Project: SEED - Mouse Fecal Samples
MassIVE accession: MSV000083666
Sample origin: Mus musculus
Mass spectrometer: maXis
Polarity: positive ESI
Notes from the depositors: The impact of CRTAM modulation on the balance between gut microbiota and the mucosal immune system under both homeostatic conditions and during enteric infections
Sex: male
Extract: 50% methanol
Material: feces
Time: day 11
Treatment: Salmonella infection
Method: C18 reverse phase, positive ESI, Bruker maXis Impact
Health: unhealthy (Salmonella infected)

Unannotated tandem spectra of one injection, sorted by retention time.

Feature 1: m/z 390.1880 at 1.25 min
84.0452 : 8%; 86.0992 : 6%; 110.0696 : 4%; 132.1013 : 4%; 142.0273 : 4%; 153.0556 : 8%; 167.0855 : 6%; 181.0502 : 100%; 182.0546 : 12%; 195.0761 : 5%; 197.1316 : 5%; 216.1239 : 4%; 230.1395 : 13%; 231.0994 : 4%; 231.1385 : 4%; 355.1821 : 4%

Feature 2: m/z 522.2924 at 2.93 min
120.0797 : 13%; 145.0987 : 6%; 147.0759 : 4%; 173.0915 : 4%; 210.0183 : 4%; 233.1684 : 7%; 237.0901 : 3%; 261.1620 : 6%; 271.0610 : 100%; 279.1338 : 4%; 297.0518 : 3%; 304.0729 : 11%; 305.0705 : 3%; 351.0171 : 35%; 475.1227 : 11%; 476.1277 : 5%

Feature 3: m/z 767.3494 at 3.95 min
271.0609 : 5%; 343.1674 : 4%; 519.1978 : 100%; 520.2025 : 31%; 521.2053 : 5%; 589.3059 : 3%; 593.2416 : 4%; 642.2643 : 10%; 643.2700 : 7%; 644.2806 : 5%; 749.3445 : 4%; 767.3487 : 67%

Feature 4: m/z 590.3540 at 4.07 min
101.0698 : 5%; 116.0714 : 6%; 120.0829 : 11%; 136.0745 : 7%; 151.0415 : 6%; 167.0697 : 5%; 187.1456 : 49%; 188.1469 : 7%; 197.1290 : 5%; 215.1393 : 32%; 229.1562 : 100%; 230.1576 : 20%; 239.1156 : 5%; 263.1357 : 9%; 279.1405 : 5%; 343.1649 : 34%; 344.1701 : 13%; 349.1468 : 5%; 376.2254 : 15%; 413.1572 : 6%; 448.1912 : 5%; 554.2480 : 5%

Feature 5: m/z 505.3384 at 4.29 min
120.0812 : 14%; 157.1015 : 4%; 194.1018 : 4%; 233.1663 : 14%; 333.2056 : 4%; 351.2378 : 4%; 355.0865 : 5%; 369.2450 : 5%; 409.2339 : 100%; 410.2375 : 33%; 427.2405 : 5%; 463.2283 : 4%; 469.2557 : 4%; 503.2994 : 6%

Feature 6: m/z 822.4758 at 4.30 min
86.0980 : 17%; 120.0821 : 16%; 185.0932 : 10%; 215.1405 : 95%; 216.1432 : 12%; 233.1666 : 54%; 261.1601 : 100%; 262.1619 : 13%; 302.1714 : 39%; 303.1716 : 16%; 330.1812 : 13%; 348.1923 : 23%; 374.2444 : 49%; 375.2484 : 11%; 449.2404 : 12%; 461.2790 : 11%; 495.2603 : 21%; 521.3133 : 19%; 590.3342 : 11%; 608.3436 : 45%; 609.3477 : 16%; 822.4748 : 18%

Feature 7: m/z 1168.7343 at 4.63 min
324.2296 : 19%; 326.2438 : 12%; 423.2983 : 37%; 447.2637 : 11%; 510.3322 : 16%; 536.3848 : 11%; 558.3298 : 15%; 560.3438 : 22%; 609.3985 : 15%; 657.3957 : 23%; 722.4797 : 11%; 770.4813 : 29%; 771.4819 : 13%; 835.5654 : 11%; 869.5521 : 30%; 870.5529 : 17%; 883.5632 : 30%; 884.5746 : 15%; 982.6342 : 100%; 983.6370 : 59%; 984.6415 : 19%; 1168.7350 : 31%

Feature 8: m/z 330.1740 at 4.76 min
67.0557 : 5%; 81.0733 : 5%; 95.0861 : 5%; 107.0841 : 7%; 119.0896 : 9%; 137.0441 : 4%; 139.0242 : 8%; 141.1271 : 7%; 183.0838 : 4%; 198.1309 : 4%; 208.1686 : 42%; 209.1550 : 7%; 211.0739 : 4%; 225.0903 : 4%; 225.1315 : 100%; 226.1352 : 15%; 226.1835 : 13%; 242.0509 : 5%; 248.1649 : 4%; 266.1550 : 6%; 271.0946 : 6%; 330.1771 : 5%

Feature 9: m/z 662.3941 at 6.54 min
104.1079 : 14%; 337.2723 : 12%; 437.2042 : 5%; 438.2057 : 6%; 459.2514 : 8%; 485.2616 : 8%; 485.3628 : 100%; 486.3593 : 12%; 487.3717 : 6%; 496.3406 : 6%; 518.3248 : 9%; 662.3887 : 6%

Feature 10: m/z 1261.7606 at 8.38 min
138.0556 : 5%; 168.0663 : 4%; 186.0772 : 27%; 204.0878 : 49%; 205.0907 : 6%; 366.1403 : 100%; 367.1448 : 15%; 554.5135 : 3%; 572.5243 : 5%

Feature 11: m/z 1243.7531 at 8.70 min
126.0558 : 4%; 138.0570 : 4%; 144.0670 : 5%; 168.0663 : 6%; 186.0771 : 24%; 204.0883 : 55%; 205.0920 : 5%; 366.1403 : 100%; 367.1427 : 17%; 368.1449 : 4%; 536.5054 : 7%

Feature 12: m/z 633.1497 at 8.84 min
235.1320 : 3%; 329.2445 : 16%; 356.0764 : 3%; 357.0676 : 5%; 630.3649 : 2%; 631.3273 : 3%; 631.4202 : 2%; 631.4877 : 4%; 633.1518 : 100%

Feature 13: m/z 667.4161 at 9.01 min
90.9784 : 7%; 283.2635 : 6%; 284.2700 : 5%; 311.2968 : 18%; 312.3008 : 15%; 599.4280 : 100%; 600.4343 : 63%; 601.4353 : 10%; 621.4100 : 8%; 622.4174 : 6%; 623.4362 : 7%; 664.4553 : 5%; 665.4145 : 6%

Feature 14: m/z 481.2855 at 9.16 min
184.8912 : 10%; 242.8465 : 7%; 420.2681 : 5%; 481.2817 : 100%

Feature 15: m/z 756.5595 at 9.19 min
502.3356 : 1%; 756.5598 : 100%

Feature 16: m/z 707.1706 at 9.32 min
184.8911 : 7%; 200.9515 : 14%; 284.8144 : 6%; 342.7690 : 4%; 707.1679 : 100%

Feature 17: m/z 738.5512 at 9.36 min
184.0747 : 3%; 200.9559 : 3%; 738.5489 : 100%

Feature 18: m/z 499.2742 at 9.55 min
90.9785 : 10%; 95.0864 : 6%; 158.9618 : 14%; 184.8915 : 15%; 226.9540 : 11%; 242.8453 : 5%; 252.8773 : 10%; 270.9159 : 5%; 455.3174 : 5%; 497.2882 : 5%; 497.3844 : 10%; 499.2752 : 100%

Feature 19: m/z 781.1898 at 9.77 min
128.9555 : 7%; 158.9628 : 5%; 200.9545 : 14%; 206.8931 : 6%; 216.9239 : 11%; 218.9197 : 8%; 226.9521 : 20%; 352.8974 : 10%; 777.5776 : 6%; 779.5661 : 6%; 781.1871 : 100%

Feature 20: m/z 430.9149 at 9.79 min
90.9778 : 21%; 137.0976 : 4%; 149.0971 : 6%; 158.9654 : 33%; 163.1130 : 10%; 165.0909 : 15%; 177.0947 : 6%; 184.8895 : 18%; 191.1068 : 4%; 205.1222 : 11%; 226.9537 : 9%; 233.1509 : 4%; 303.2295 : 5%; 429.3329 : 100%

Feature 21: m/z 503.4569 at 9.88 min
90.9743 : 5%; 184.8896 : 15%; 252.8762 : 10%; 320.8634 : 8%; 501.3618 : 8%; 501.4282 : 5%; 503.4559 : 100%

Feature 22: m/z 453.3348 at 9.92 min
80.9478 : 6%; 90.9776 : 12%; 128.9507 : 6%; 184.8897 : 27%; 187.0372 : 100%; 188.0423 : 19%; 205.0490 : 9%; 216.9227 : 6%; 237.1086 : 6%; 451.2084 : 6%; 453.3369 : 15%

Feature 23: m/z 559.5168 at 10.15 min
90.9763 : 10%; 123.0423 : 4%; 158.9647 : 26%; 184.8876 : 4%; 200.9525 : 9%; 216.9250 : 17%; 218.9200 : 7%; 226.9521 : 18%; 254.2841 : 6%; 266.2835 : 3%; 284.2941 : 13%; 285.3042 : 4%; 520.5026 : 5%; 538.5220 : 13%; 539.5300 : 7%; 540.5284 : 3%; 557.3829 : 4%; 557.4449 : 8%; 557.4927 : 13%; 559.5162 : 100%

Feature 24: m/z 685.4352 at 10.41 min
123.0407 : 4%; 158.9631 : 7%; 175.0384 : 2%; 193.0856 : 4%; 216.9236 : 20%; 218.9194 : 7%; 226.9520 : 19%; 243.9452 : 3%; 410.8587 : 3%; 682.1238 : 8%; 682.4678 : 9%; 682.7858 : 5%; 683.4287 : 4%; 683.4785 : 3%; 683.5743 : 4%; 685.4368 : 100%

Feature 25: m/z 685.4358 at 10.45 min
90.9771 : 5%; 140.0668 : 3%; 158.9646 : 13%; 193.0803 : 3%; 195.1024 : 4%; 200.9545 : 4%; 216.9234 : 30%; 218.9216 : 13%; 223.0979 : 3%; 226.9534 : 19%; 243.9451 : 4%; 622.5447 : 3%; 682.1248 : 7%; 682.4568 : 7%; 682.7959 : 8%; 683.1288 : 4%; 683.4368 : 3%; 683.5633 : 3%; 685.4370 : 100%

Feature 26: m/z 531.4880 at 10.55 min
90.9783 : 2%; 158.9648 : 13%; 200.9533 : 7%; 226.9518 : 7%; 529.4351 : 2%; 531.4866 : 100%

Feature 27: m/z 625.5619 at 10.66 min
90.9763 : 4%; 158.9645 : 11%; 216.9238 : 8%; 218.9177 : 2%; 226.9519 : 20%; 340.3588 : 2%; 393.9699 : 5%; 413.9784 : 3%; 455.9946 : 3%; 475.9946 : 3%; 477.9907 : 6%; 540.0078 : 15%; 558.0149 : 4%; 622.0301 : 72%; 623.0330 : 32%; 624.0371 : 6%; 625.5653 : 100%

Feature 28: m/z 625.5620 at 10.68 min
90.9783 : 8%; 158.9661 : 10%; 200.9540 : 5%; 216.9230 : 14%; 218.9206 : 5%; 226.9522 : 28%; 269.9388 : 3%; 351.9585 : 4%; 393.9724 : 7%; 413.9715 : 4%; 455.9850 : 5%; 477.9893 : 8%; 540.0070 : 16%; 541.0109 : 3%; 558.0142 : 7%; 622.0300 : 100%; 623.0283 : 41%; 624.0310 : 8%; 625.5653 : 44%

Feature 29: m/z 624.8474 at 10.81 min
158.9630 : 6%; 216.9237 : 4%; 226.9520 : 12%; 477.9882 : 4%; 540.0065 : 11%; 558.0142 : 4%; 622.0290 : 100%; 623.0312 : 13%

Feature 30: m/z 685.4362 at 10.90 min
685.4360 : 100%

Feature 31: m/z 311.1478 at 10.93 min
90.9775 : 89%; 107.9659 : 75%; 179.0696 : 52%; 184.8915 : 50%; 237.1109 : 100%; 251.0891 : 47%; 253.1469 : 50%; 309.1679 : 76%

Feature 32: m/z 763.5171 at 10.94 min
101.0718 : 100%; 102.0741 : 6%; 158.9638 : 5%; 200.9535 : 3%; 216.9241 : 21%; 218.9236 : 6%; 226.9526 : 48%; 352.8954 : 6%; 354.8927 : 9%; 420.8901 : 6%; 422.8811 : 4%; 761.5458 : 3%

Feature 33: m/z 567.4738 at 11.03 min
90.9768 : 4%; 158.9640 : 17%; 181.0807 : 1%; 226.9518 : 22%; 227.9567 : 2%; 237.1117 : 1%; 267.2699 : 4%; 282.2778 : 2%; 283.2657 : 2%; 284.2954 : 7%; 298.3421 : 1%; 299.3475 : 1%; 311.1516 : 1%; 311.2952 : 4%; 312.3266 : 3%; 313.3341 : 1%; 564.3683 : 1%; 564.6097 : 19%; 565.3301 : 2%; 565.4500 : 1%; 565.6130 : 9%; 567.4722 : 100%

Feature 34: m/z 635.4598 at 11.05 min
158.9655 : 5%; 226.9523 : 11%; 283.2628 : 5%; 311.2928 : 3%; 567.4722 : 100%; 568.4760 : 41%; 569.4800 : 8%

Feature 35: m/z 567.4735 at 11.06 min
90.9775 : 7%; 109.1016 : 1%; 123.0429 : 2%; 158.9648 : 15%; 181.0841 : 1%; 216.9283 : 1%; 226.9522 : 22%; 267.2723 : 6%; 268.2751 : 1%; 282.2828 : 2%; 283.2651 : 3%; 284.2972 : 9%; 310.3118 : 3%; 311.2963 : 5%; 312.3297 : 3%; 362.9321 : 1%; 564.5491 : 2%; 564.6088 : 26%; 565.3333 : 2%; 565.4823 : 2%; 565.6105 : 12%; 567.4732 : 100%

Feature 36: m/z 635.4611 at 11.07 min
90.9763 : 5%; 158.9653 : 14%; 193.0866 : 4%; 216.9210 : 4%; 226.9520 : 49%; 232.1344 : 4%; 283.2616 : 14%; 284.2743 : 3%; 311.2955 : 17%; 567.4722 : 100%; 568.4753 : 42%; 569.4799 : 6%; 633.3323 : 3%; 633.4119 : 5%; 633.4589 : 5%

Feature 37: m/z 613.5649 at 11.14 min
90.9789 : 1%; 107.9670 : 1%; 123.0439 : 1%; 158.9647 : 1%; 181.0854 : 1%; 193.0853 : 1%; 205.0454 : 1%; 216.9235 : 4%; 218.9212 : 1%; 226.9545 : 2%; 255.2358 : 1%; 283.2642 : 14%; 284.2670 : 4%; 311.2961 : 2%; 336.3210 : 1%; 343.2207 : 1%; 425.2244 : 1%; 610.5735 : 2%; 611.3107 : 1%; 611.4246 : 1%; 611.5758 : 2%; 613.5655 : 100%

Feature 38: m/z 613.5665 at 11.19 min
90.9762 : 5%; 123.0427 : 12%; 128.9573 : 5%; 158.9668 : 5%; 200.9522 : 10%; 214.2309 : 4%; 216.9238 : 34%; 218.9190 : 5%; 223.0926 : 4%; 226.9550 : 16%; 255.2354 : 6%; 283.2644 : 100%; 284.2680 : 25%; 311.2968 : 20%; 336.3282 : 9%; 342.8701 : 6%; 353.3527 : 5%; 610.5715 : 18%; 611.3841 : 5%; 611.5781 : 17%; 613.5618 : 97%

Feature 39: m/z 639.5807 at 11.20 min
132.9882 : 3%; 135.0024 : 3%; 158.9675 : 5%; 161.0224 : 3%; 195.1029 : 3%; 200.9535 : 5%; 216.9278 : 4%; 226.9529 : 10%; 228.9621 : 3%; 243.9406 : 3%; 263.1621 : 3%; 283.2643 : 27%; 298.9864 : 3%; 311.2950 : 23%; 312.3036 : 5%; 636.4406 : 3%; 637.3491 : 3%; 637.5527 : 7%; 639.5800 : 100%

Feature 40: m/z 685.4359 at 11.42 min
123.0418 : 2%; 137.0583 : 1%; 158.9651 : 3%; 181.0859 : 1%; 216.9225 : 4%; 218.9241 : 2%; 226.9506 : 8%; 342.8704 : 1%; 559.5180 : 2%; 627.5552 : 1%; 683.4442 : 1%; 683.5209 : 1%; 683.6241 : 3%; 685.4360 : 100%

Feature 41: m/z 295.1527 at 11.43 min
90.9780 : 100%; 158.9651 : 13%; 179.0678 : 16%; 226.9540 : 9%; 235.0948 : 13%; 235.1295 : 6%; 237.1122 : 20%

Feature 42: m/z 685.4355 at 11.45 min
90.9782 : 2%; 106.9659 : 1%; 137.0576 : 1%; 158.9651 : 2%; 206.8963 : 1%; 216.9231 : 5%; 218.9226 : 2%; 226.9521 : 7%; 237.1041 : 1%; 352.8989 : 1%; 683.4470 : 1%; 683.6398 : 2%; 685.4368 : 100%

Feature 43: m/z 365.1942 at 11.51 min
90.9779 : 100%; 158.9653 : 77%; 161.0179 : 5%; 162.9995 : 9%; 193.0854 : 11%; 195.1026 : 7%; 226.9529 : 43%; 235.0936 : 5%; 237.1111 : 15%; 275.1639 : 5%; 309.1719 : 5%; 363.1623 : 5%

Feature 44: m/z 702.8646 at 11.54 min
90.9776 : 9%; 158.9651 : 15%; 226.9531 : 100%; 294.9405 : 5%; 362.9276 : 11%; 430.9121 : 4%

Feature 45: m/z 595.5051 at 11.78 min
90.9792 : 3%; 158.9653 : 8%; 181.0831 : 3%; 184.9809 : 3%; 200.9539 : 3%; 226.9528 : 10%; 235.1294 : 3%; 237.1161 : 3%; 251.1301 : 2%; 283.2650 : 3%; 295.1555 : 3%; 310.3116 : 16%; 311.2957 : 16%; 312.3253 : 16%; 327.3346 : 5%; 340.3596 : 5%; 351.1733 : 4%; 593.2789 : 3%; 593.3334 : 2%; 593.3806 : 2%; 593.5087 : 9%; 595.5038 : 100%

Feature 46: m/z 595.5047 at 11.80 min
90.9764 : 5%; 123.0424 : 3%; 158.9638 : 7%; 179.0704 : 2%; 181.0834 : 2%; 193.0819 : 3%; 200.9529 : 6%; 219.0995 : 3%; 226.9489 : 6%; 237.1113 : 5%; 279.1189 : 2%; 283.2624 : 3%; 310.3138 : 14%; 311.2988 : 5%; 312.2989 : 3%; 312.3275 : 14%; 327.3403 : 3%; 340.3595 : 4%; 592.6428 : 2%; 593.3903 : 5%; 593.5099 : 11%; 595.5045 : 100%

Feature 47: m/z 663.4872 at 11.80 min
121.0668 : 3%; 123.0394 : 3%; 158.9624 : 6%; 197.0769 : 5%; 226.9532 : 28%; 237.1142 : 7%; 252.9663 : 4%; 283.2657 : 6%; 309.2759 : 7%; 311.2963 : 36%; 312.3022 : 7%; 495.2704 : 3%; 551.3231 : 3%; 595.5027 : 100%; 596.5052 : 50%; 597.5134 : 8%; 661.4450 : 4%

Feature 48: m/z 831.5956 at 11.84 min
90.9795 : 3%; 158.9659 : 5%; 216.9238 : 6%; 218.9233 : 5%; 226.9518 : 30%; 284.9086 : 2%; 352.8983 : 6%; 353.9005 : 2%; 354.8949 : 3%; 362.9258 : 3%; 420.8835 : 7%; 422.8854 : 2%; 828.5468 : 2%; 829.7446 : 2%; 831.5891 : 100%

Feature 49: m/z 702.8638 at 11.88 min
90.9778 : 6%; 158.9653 : 32%; 226.9524 : 100%; 227.9559 : 5%; 362.9276 : 14%; 430.9126 : 6%

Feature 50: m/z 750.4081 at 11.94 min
158.9654 : 8%; 216.9225 : 6%; 226.9515 : 15%; 270.9813 : 4%; 352.8927 : 4%; 693.3389 : 3%; 709.3804 : 100%; 710.3829 : 47%; 711.3797 : 52%; 712.3849 : 20%; 713.3810 : 4%

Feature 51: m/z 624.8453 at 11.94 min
158.9646 : 7%; 200.9527 : 3%; 216.9233 : 7%; 226.9521 : 14%; 393.9722 : 3%; 477.9889 : 3%; 540.0057 : 11%; 558.0187 : 4%; 622.0281 : 100%; 623.0312 : 21%

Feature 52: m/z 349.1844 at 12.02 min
90.9791 : 4%; 158.9667 : 3%; 235.0953 : 8%; 293.1393 : 11%; 347.1733 : 6%; 349.1854 : 100%

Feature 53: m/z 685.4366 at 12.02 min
90.9784 : 2%; 158.9638 : 7%; 162.9989 : 2%; 200.9526 : 2%; 216.9232 : 8%; 218.9213 : 4%; 226.9534 : 11%; 326.8968 : 2%; 455.2436 : 1%; 683.3680 : 3%; 683.4400 : 4%; 683.6236 : 4%; 685.4355 : 100%

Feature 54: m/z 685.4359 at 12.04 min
90.9789 : 3%; 123.0423 : 2%; 158.9667 : 7%; 179.0688 : 3%; 200.9549 : 3%; 216.9240 : 12%; 218.9200 : 7%; 226.9519 : 16%; 237.1123 : 3%; 270.9726 : 2%; 683.3532 : 2%; 683.4517 : 6%; 683.6299 : 10%; 685.4343 : 100%

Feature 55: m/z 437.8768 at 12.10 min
107.9689 : 55%; 175.9552 : 69%; 184.8914 : 45%; 195.0634 : 40%; 216.9226 : 86%; 218.9221 : 42%; 237.1101 : 45%; 243.9402 : 46%; 325.1587 : 44%; 371.1660 : 100%; 435.2139 : 44%

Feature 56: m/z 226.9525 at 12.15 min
83.0632 : 10%; 90.9775 : 94%; 107.0615 : 49%; 124.0884 : 100%; 131.0534 : 13%; 148.0872 : 99%; 149.0822 : 30%; 172.0890 : 13%; 189.1152 : 42%
